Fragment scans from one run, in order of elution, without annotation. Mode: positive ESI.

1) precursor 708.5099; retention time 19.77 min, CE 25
{439.2037, 28}
{495.2656, 395}
{551.3284, 558}
{555.3255, 25}
{567.3230, 20}
{607.3907, 639}
{608.3878, 12}
{611.3843, 19}
{623.3851, 25}
{663.4531, 999}
{664.4557, 26}
{667.4495, 22}
{679.4462, 15}
{708.5109, 163}

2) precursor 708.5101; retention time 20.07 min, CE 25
{439.2019, 26}
{495.2648, 339}
{496.2688, 37}
{551.3275, 490}
{552.3304, 45}
{555.3249, 17}
{607.3895, 542}
{608.3945, 74}
{611.3867, 15}
{623.3843, 15}
{663.4521, 999}
{664.4561, 142}
{667.4521, 17}
{708.5104, 208}

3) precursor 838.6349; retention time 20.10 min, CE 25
{125.1128, 90}
{213.1222, 93}
{287.0174, 85}
{376.1633, 92}
{838.6324, 999}

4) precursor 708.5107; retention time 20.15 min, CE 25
{212.1378, 11}
{268.9716, 11}
{300.2286, 12}
{400.8908, 11}
{411.5052, 11}
{428.7797, 11}
{439.2083, 24}
{495.2654, 251}
{496.2650, 43}
{521.2468, 12}
{551.3278, 415}
{552.3309, 69}
{554.1096, 12}
{607.3897, 485}
{608.3948, 91}
{663.4521, 999}
{664.4561, 193}
{708.5098, 223}

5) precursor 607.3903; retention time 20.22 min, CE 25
{109.1013, 115}
{163.8505, 84}
{178.9207, 77}
{180.1190, 83}
{269.0263, 99}
{356.8616, 90}
{439.2008, 319}
{443.2025, 99}
{478.0589, 95}
{495.2642, 999}
{551.3290, 959}
{605.5292, 708}
{607.3886, 784}

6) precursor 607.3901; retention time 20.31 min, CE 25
{100.0375, 42}
{274.8072, 38}
{280.1586, 42}
{325.2309, 34}
{384.1120, 39}
{423.7254, 42}
{453.9241, 46}
{495.2649, 283}
{524.1357, 43}
{551.3268, 706}
{552.3249, 117}
{605.5269, 675}
{607.3894, 999}

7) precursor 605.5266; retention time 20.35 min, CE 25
{109.1000, 92}
{120.0127, 66}
{162.8022, 64}
{168.7972, 71}
{175.1069, 63}
{198.1056, 64}
{225.9962, 73}
{232.2556, 88}
{329.0292, 76}
{370.9538, 78}
{551.2974, 86}
{605.5269, 999}

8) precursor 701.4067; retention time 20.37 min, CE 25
{113.9666, 91}
{154.2007, 91}
{189.1150, 76}
{257.7126, 82}
{312.3674, 81}
{415.8744, 67}
{470.8987, 77}
{701.4105, 999}

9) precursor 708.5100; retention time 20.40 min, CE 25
{495.2648, 62}
{551.3275, 195}
{607.3898, 391}
{608.3906, 16}
{663.4523, 999}
{664.4581, 36}
{706.4672, 28}
{708.5029, 24}

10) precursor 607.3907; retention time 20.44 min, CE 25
{111.1514, 68}
{181.2273, 86}
{439.2044, 123}
{439.3296, 72}
{482.9496, 74}
{489.2530, 76}
{495.2628, 251}
{518.2630, 74}
{551.3267, 632}
{552.3291, 141}
{596.9897, 82}
{605.5355, 247}
{607.3916, 999}

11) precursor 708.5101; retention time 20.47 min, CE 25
{141.8347, 14}
{239.7993, 16}
{495.2635, 65}
{551.3280, 180}
{552.3248, 22}
{564.7323, 15}
{607.3898, 316}
{608.3893, 25}
{663.3240, 13}
{663.4517, 999}
{664.4545, 71}
{706.4745, 18}
{708.5118, 25}

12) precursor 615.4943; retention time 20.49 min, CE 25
{117.0599, 17}
{172.9535, 17}
{232.9487, 16}
{328.4003, 17}
{379.0282, 15}
{457.0195, 17}
{497.1013, 17}
{499.2177, 17}
{546.3373, 15}
{615.4941, 999}

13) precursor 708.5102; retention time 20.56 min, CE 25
{122.8534, 32}
{154.1477, 28}
{167.0766, 34}
{219.7471, 30}
{259.2812, 25}
{330.2424, 30}
{367.0487, 29}
{476.6982, 32}
{495.2628, 105}
{551.3293, 160}
{552.3124, 37}
{607.3896, 351}
{608.3963, 57}
{663.4525, 999}
{664.4617, 91}

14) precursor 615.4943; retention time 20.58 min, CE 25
{108.0732, 24}
{120.0406, 19}
{131.0882, 23}
{139.9550, 22}
{144.8965, 22}
{196.9526, 24}
{286.9626, 23}
{311.3328, 24}
{313.8206, 23}
{319.0025, 21}
{333.9908, 20}
{376.0031, 21}
{493.2422, 26}
{595.8210, 23}
{615.4943, 999}

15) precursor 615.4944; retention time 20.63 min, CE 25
{222.1156, 38}
{264.9720, 42}
{265.9826, 32}
{273.8512, 42}
{343.3256, 38}
{401.2055, 41}
{418.5010, 55}
{454.0814, 37}
{607.9662, 37}
{615.4946, 999}

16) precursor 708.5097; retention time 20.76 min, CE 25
{120.9122, 103}
{135.0170, 87}
{148.0248, 82}
{256.1844, 75}
{372.3949, 93}
{385.0481, 87}
{386.4316, 85}
{398.8540, 87}
{448.7056, 85}
{495.2646, 161}
{509.6175, 94}
{551.3256, 251}
{552.3188, 93}
{559.0476, 79}
{607.3868, 299}
{663.4520, 999}
{664.4610, 172}

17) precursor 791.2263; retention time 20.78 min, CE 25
{121.0278, 999}
{179.0083, 69}
{185.0211, 86}
{213.0542, 360}
{341.8320, 78}
{383.9603, 75}
{383.9941, 70}
{457.6590, 85}
{589.7613, 83}
{697.1786, 143}
{791.2239, 604}

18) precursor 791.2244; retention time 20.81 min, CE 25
{114.0035, 90}
{121.0278, 999}
{213.0545, 350}
{232.2490, 81}
{371.4368, 108}
{376.1631, 90}
{412.2454, 93}
{560.7916, 92}
{568.0956, 95}
{570.7264, 139}
{589.5660, 97}
{652.3588, 88}
{654.3519, 96}
{679.1151, 81}
{697.1800, 170}
{791.2239, 770}

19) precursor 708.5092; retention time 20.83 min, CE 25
{118.0398, 133}
{137.9033, 128}
{155.8401, 125}
{170.7878, 128}
{182.9428, 122}
{204.0253, 129}
{252.0324, 181}
{270.8524, 138}
{359.0983, 127}
{495.2729, 170}
{534.8147, 170}
{551.3264, 359}
{607.3871, 357}
{608.3857, 151}
{652.8409, 144}
{663.4517, 999}
{664.4617, 205}

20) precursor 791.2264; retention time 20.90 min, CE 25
{121.0278, 999}
{134.9272, 64}
{159.9801, 72}
{166.1692, 76}
{208.1929, 68}
{213.0543, 228}
{352.0949, 78}
{416.1255, 69}
{542.0228, 76}
{595.6947, 66}
{695.4246, 63}
{739.5768, 66}
{771.8517, 92}
{789.2164, 169}
{791.2208, 542}

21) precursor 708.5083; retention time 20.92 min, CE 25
{117.0246, 197}
{121.1486, 205}
{186.8479, 166}
{189.1825, 175}
{200.8956, 186}
{220.0589, 162}
{437.5203, 162}
{495.2643, 235}
{551.3270, 520}
{552.7703, 176}
{607.3845, 572}
{663.4532, 999}
{664.4558, 249}

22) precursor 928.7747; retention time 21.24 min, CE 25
{148.9583, 331}
{171.0691, 290}
{232.9091, 257}
{333.0739, 999}
{362.2347, 261}
{385.7067, 253}
{591.0033, 329}
{657.0939, 292}
{694.6170, 281}
{910.2309, 342}

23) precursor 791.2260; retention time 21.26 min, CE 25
{121.0275, 999}
{134.9529, 93}
{213.0536, 262}
{229.1294, 93}
{335.8828, 91}
{360.3415, 108}
{408.7795, 96}
{524.7507, 86}
{539.8590, 102}
{568.5152, 94}
{614.5241, 95}
{789.2064, 130}
{791.2231, 739}

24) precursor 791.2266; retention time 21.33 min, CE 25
{101.0512, 91}
{121.0277, 999}
{213.0540, 322}
{371.0140, 98}
{409.2505, 87}
{462.4320, 85}
{495.0464, 93}
{497.3343, 85}
{697.1811, 113}
{791.2225, 805}

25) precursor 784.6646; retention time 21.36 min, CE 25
{110.9693, 605}
{114.0965, 573}
{165.1200, 648}
{247.9317, 633}
{265.8462, 564}
{294.9840, 669}
{357.8846, 657}
{444.0280, 734}
{782.8442, 999}

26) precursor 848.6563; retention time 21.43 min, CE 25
{112.9197, 25}
{173.0547, 24}
{221.7706, 29}
{242.8084, 25}
{462.3517, 29}
{468.4695, 25}
{673.1058, 27}
{700.5956, 28}
{848.6547, 999}

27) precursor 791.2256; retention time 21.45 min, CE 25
{121.0278, 999}
{138.8807, 86}
{176.0735, 92}
{177.8482, 88}
{186.9438, 104}
{213.0535, 270}
{234.0040, 84}
{277.0552, 98}
{356.2139, 90}
{531.5218, 92}
{559.5513, 102}
{579.9901, 91}
{617.6168, 96}
{639.4916, 100}
{697.1709, 99}
{698.0092, 100}
{710.9600, 88}
{791.2248, 765}

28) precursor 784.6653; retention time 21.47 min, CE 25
{241.1029, 665}
{379.9792, 660}
{423.8953, 581}
{474.9067, 884}
{576.8657, 711}
{695.2020, 626}
{724.9822, 720}
{782.8597, 999}

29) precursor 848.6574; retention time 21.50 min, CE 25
{223.8872, 20}
{262.2789, 22}
{485.1726, 19}
{756.7412, 18}
{818.1583, 20}
{848.6558, 999}

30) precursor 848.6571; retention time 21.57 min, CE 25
{241.1066, 18}
{241.1293, 19}
{368.8013, 20}
{375.9709, 20}
{415.2351, 19}
{485.6924, 20}
{524.1668, 23}
{656.7398, 26}
{709.5745, 23}
{808.4890, 20}
{848.6547, 999}

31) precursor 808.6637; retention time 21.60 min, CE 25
{153.8296, 128}
{157.0757, 127}
{183.1175, 146}
{213.0532, 999}
{219.1572, 131}
{262.2515, 946}
{309.9253, 145}
{327.8574, 165}
{353.1364, 144}
{504.2488, 140}
{537.4009, 147}
{628.6044, 601}
{673.5821, 155}
{674.4216, 155}
{728.8733, 165}
{789.2067, 757}
{790.2080, 399}
{808.6664, 583}

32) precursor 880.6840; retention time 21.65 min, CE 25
{112.8469, 22}
{161.8775, 26}
{167.0242, 27}
{177.9475, 26}
{200.0746, 22}
{237.9010, 25}
{342.2208, 22}
{392.3040, 28}
{441.0453, 21}
{583.1069, 35}
{597.6682, 26}
{714.0916, 26}
{759.7780, 29}
{826.5433, 24}
{880.6807, 999}

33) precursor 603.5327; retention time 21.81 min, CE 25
{108.1000, 57}
{109.1007, 59}
{137.8327, 47}
{146.8648, 53}
{189.0626, 68}
{191.9891, 60}
{208.8797, 52}
{294.1085, 50}
{416.3743, 63}
{473.1461, 54}
{514.7695, 55}
{541.4977, 51}
{603.5338, 999}

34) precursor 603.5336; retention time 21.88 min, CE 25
{129.1153, 72}
{196.8555, 78}
{210.1342, 78}
{210.2645, 74}
{249.2176, 101}
{384.9317, 102}
{400.1943, 91}
{481.0344, 107}
{491.2116, 86}
{603.5341, 999}

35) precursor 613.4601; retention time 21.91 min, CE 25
{148.0090, 68}
{191.0320, 68}
{204.9334, 86}
{262.9363, 66}
{315.1429, 66}
{445.2749, 321}
{501.3369, 283}
{502.3522, 94}
{539.3754, 102}
{557.3959, 413}
{613.4609, 999}

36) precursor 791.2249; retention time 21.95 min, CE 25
{121.0279, 999}
{204.0943, 94}
{208.2610, 73}
{213.0543, 242}
{228.2736, 73}
{286.2903, 72}
{290.0621, 84}
{319.1467, 81}
{402.9230, 85}
{441.3272, 92}
{456.5404, 87}
{559.5228, 95}
{625.5297, 103}
{697.1857, 134}
{774.5544, 89}
{789.2167, 152}
{791.2253, 826}

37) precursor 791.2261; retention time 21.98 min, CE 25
{100.0796, 122}
{121.0277, 999}
{213.0539, 331}
{232.0761, 111}
{316.2619, 123}
{329.1559, 109}
{379.1611, 114}
{503.8977, 113}
{789.2068, 252}
{791.2231, 943}

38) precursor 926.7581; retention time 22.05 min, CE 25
{197.0811, 635}
{232.2556, 324}
{298.7502, 376}
{333.0758, 999}
{367.6891, 363}
{397.4723, 378}
{416.2206, 414}
{554.1264, 420}
{622.4006, 450}
{671.1391, 381}
{899.4648, 474}
{909.2374, 588}

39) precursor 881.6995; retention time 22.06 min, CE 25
{148.0791, 103}
{159.1427, 154}
{197.0800, 999}
{298.2052, 114}
{306.0865, 120}
{376.7192, 109}
{378.6527, 120}
{417.7634, 128}
{470.3916, 131}
{694.2377, 132}
{727.9175, 118}
{881.6938, 849}

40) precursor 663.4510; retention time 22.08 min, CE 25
{148.9334, 148}
{162.9299, 185}
{382.7821, 164}
{386.3529, 182}
{430.1816, 156}
{495.2637, 891}
{551.3239, 635}
{607.3909, 803}
{663.4547, 999}

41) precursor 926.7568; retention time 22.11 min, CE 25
{117.0056, 470}
{197.0800, 999}
{221.0020, 408}
{294.3050, 364}
{331.7327, 534}
{333.0710, 778}
{440.4016, 370}
{460.0020, 367}
{493.9199, 374}
{629.8137, 367}
{691.0913, 487}
{909.2152, 872}

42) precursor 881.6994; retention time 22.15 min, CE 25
{163.1517, 133}
{185.1375, 132}
{193.1760, 127}
{197.0800, 999}
{295.8655, 138}
{321.2600, 130}
{359.8236, 167}
{693.8462, 143}
{708.3807, 172}
{727.3926, 171}
{783.0125, 138}
{881.7019, 923}

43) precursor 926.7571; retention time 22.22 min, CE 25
{103.0961, 470}
{333.0761, 999}
{498.9391, 414}
{522.3345, 466}
{558.6006, 502}
{611.2219, 576}
{649.2990, 515}
{666.3964, 450}
{686.6534, 461}
{701.1438, 525}
{765.7063, 443}
{787.0064, 493}
{848.4487, 415}
{909.2370, 699}

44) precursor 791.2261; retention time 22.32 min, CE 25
{121.0279, 999}
{155.8360, 74}
{213.0548, 317}
{231.2690, 79}
{234.9741, 78}
{254.7219, 87}
{295.8437, 82}
{334.7147, 93}
{370.6708, 100}
{402.7257, 92}
{460.0114, 100}
{547.7728, 84}
{598.2123, 92}
{617.6202, 93}
{697.1893, 179}
{789.2141, 109}
{789.6122, 223}
{791.2257, 740}

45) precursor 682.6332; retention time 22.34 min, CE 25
{113.9155, 201}
{118.8934, 225}
{193.9578, 195}
{271.8905, 235}
{280.2702, 332}
{281.1664, 216}
{285.0349, 227}
{302.9462, 232}
{621.5473, 188}
{664.6208, 999}
{665.6265, 363}
{682.6255, 649}

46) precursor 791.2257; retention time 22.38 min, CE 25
{121.0279, 999}
{138.9393, 68}
{176.1085, 89}
{213.0537, 346}
{363.3821, 80}
{400.3559, 78}
{430.8125, 79}
{494.1122, 84}
{558.4091, 74}
{591.0033, 83}
{697.1855, 157}
{789.2123, 170}
{789.6172, 468}
{791.2253, 745}

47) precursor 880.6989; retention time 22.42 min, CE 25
{104.9527, 687}
{128.1580, 702}
{137.8858, 928}
{160.1243, 760}
{260.8641, 711}
{330.7222, 709}
{397.1622, 652}
{422.4053, 742}
{480.9037, 799}
{560.1941, 999}
{574.8426, 873}
{621.9334, 766}
{675.2271, 722}
{845.9102, 788}

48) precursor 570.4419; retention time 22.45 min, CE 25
{114.8686, 27}
{119.0965, 31}
{124.9211, 29}
{173.8289, 32}
{233.1818, 30}
{364.2761, 110}
{525.4656, 29}
{553.7913, 31}
{570.4428, 999}

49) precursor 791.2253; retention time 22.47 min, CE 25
{121.0279, 999}
{129.0207, 60}
{129.0257, 63}
{213.0542, 263}
{339.0301, 83}
{409.0997, 96}
{461.9792, 69}
{697.1826, 173}
{701.9940, 78}
{754.9520, 83}
{780.6718, 77}
{789.2100, 185}
{789.6183, 554}
{791.2252, 776}

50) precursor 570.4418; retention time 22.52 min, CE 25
{113.8494, 39}
{118.8349, 41}
{123.1047, 31}
{138.9417, 43}
{334.7808, 32}
{335.9221, 39}
{341.6937, 40}
{364.2755, 121}
{466.0603, 33}
{495.2653, 33}
{504.2648, 37}
{517.9523, 37}
{537.3854, 32}
{543.6437, 34}
{570.4425, 999}

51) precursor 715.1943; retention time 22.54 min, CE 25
{112.9825, 121}
{121.0278, 999}
{183.9846, 145}
{197.8997, 141}
{222.2081, 143}
{262.9608, 134}
{380.9245, 144}
{416.8411, 142}
{697.1829, 838}
{698.1818, 287}

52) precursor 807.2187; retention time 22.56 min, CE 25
{120.9039, 133}
{147.9028, 133}
{175.8108, 148}
{211.1657, 111}
{213.0542, 999}
{260.7120, 135}
{354.9265, 122}
{453.9357, 131}
{537.9081, 162}
{744.5084, 118}
{745.2136, 124}
{760.5825, 141}
{789.2050, 866}

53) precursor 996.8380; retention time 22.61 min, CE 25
{104.0829, 821}
{107.0962, 817}
{195.0933, 809}
{238.8740, 957}
{247.2418, 879}
{260.0967, 965}
{275.7123, 754}
{363.9261, 772}
{404.3138, 724}
{431.9246, 830}
{483.7566, 849}
{505.9466, 855}
{549.2281, 924}
{599.6282, 999}
{622.3042, 802}
{684.2257, 779}
{843.6354, 753}
{880.6340, 919}

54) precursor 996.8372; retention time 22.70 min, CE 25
{120.8455, 756}
{190.8620, 889}
{223.9989, 867}
{267.1862, 827}
{335.2378, 905}
{358.3774, 767}
{402.7605, 910}
{431.4910, 857}
{434.4066, 934}
{478.7304, 939}
{742.0963, 999}
{974.1741, 766}
{982.4628, 918}

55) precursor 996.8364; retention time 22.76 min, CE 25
{169.1054, 794}
{192.1203, 632}
{267.1783, 805}
{267.7549, 764}
{293.9241, 759}
{364.3888, 809}
{533.0270, 766}
{559.9307, 925}
{624.8104, 999}
{767.8866, 735}
{986.6581, 939}

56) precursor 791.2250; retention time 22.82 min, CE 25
{108.9058, 79}
{121.0278, 999}
{170.1104, 79}
{191.2345, 100}
{213.0532, 192}
{330.0037, 89}
{500.4194, 97}
{735.1136, 105}
{789.2032, 201}
{791.2250, 818}

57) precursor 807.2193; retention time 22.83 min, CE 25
{109.1481, 129}
{119.1149, 127}
{174.8645, 144}
{213.0538, 999}
{231.9067, 135}
{346.6915, 115}
{409.1343, 160}
{535.8843, 114}
{643.9512, 120}
{744.9092, 174}
{789.2062, 963}

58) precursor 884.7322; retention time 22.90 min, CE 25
{105.0344, 266}
{121.0274, 821}
{213.0537, 999}
{219.1149, 239}
{222.9883, 233}
{274.0645, 247}
{329.9842, 241}
{330.0162, 240}
{397.0720, 279}
{527.2884, 220}
{548.2979, 254}
{647.0726, 283}
{697.1922, 280}

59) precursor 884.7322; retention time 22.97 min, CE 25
{105.0532, 175}
{121.0280, 999}
{128.0597, 184}
{213.0538, 659}
{331.1220, 201}
{568.9719, 198}

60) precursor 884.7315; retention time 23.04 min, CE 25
{115.0561, 237}
{121.0275, 999}
{140.0952, 207}
{165.9428, 254}
{213.0542, 812}
{214.0608, 202}
{375.0214, 202}
{383.1646, 205}
{389.9764, 208}
{551.0201, 182}
{690.9584, 276}

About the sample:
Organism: Hevea spruceana
MS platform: Thermo LTQ XL
This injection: method: positive mode, reversed phase C18; material: latex; chromatography: Reversed phase; CERI L-column3 C18 Metal-Free column (100 x 2mm, 2µm); species: H. spruceana; sample source: Latex
Dataset: Comprehensive lipidomic analysis of six Hevea species and varieties related to latex biosynthesis
Repository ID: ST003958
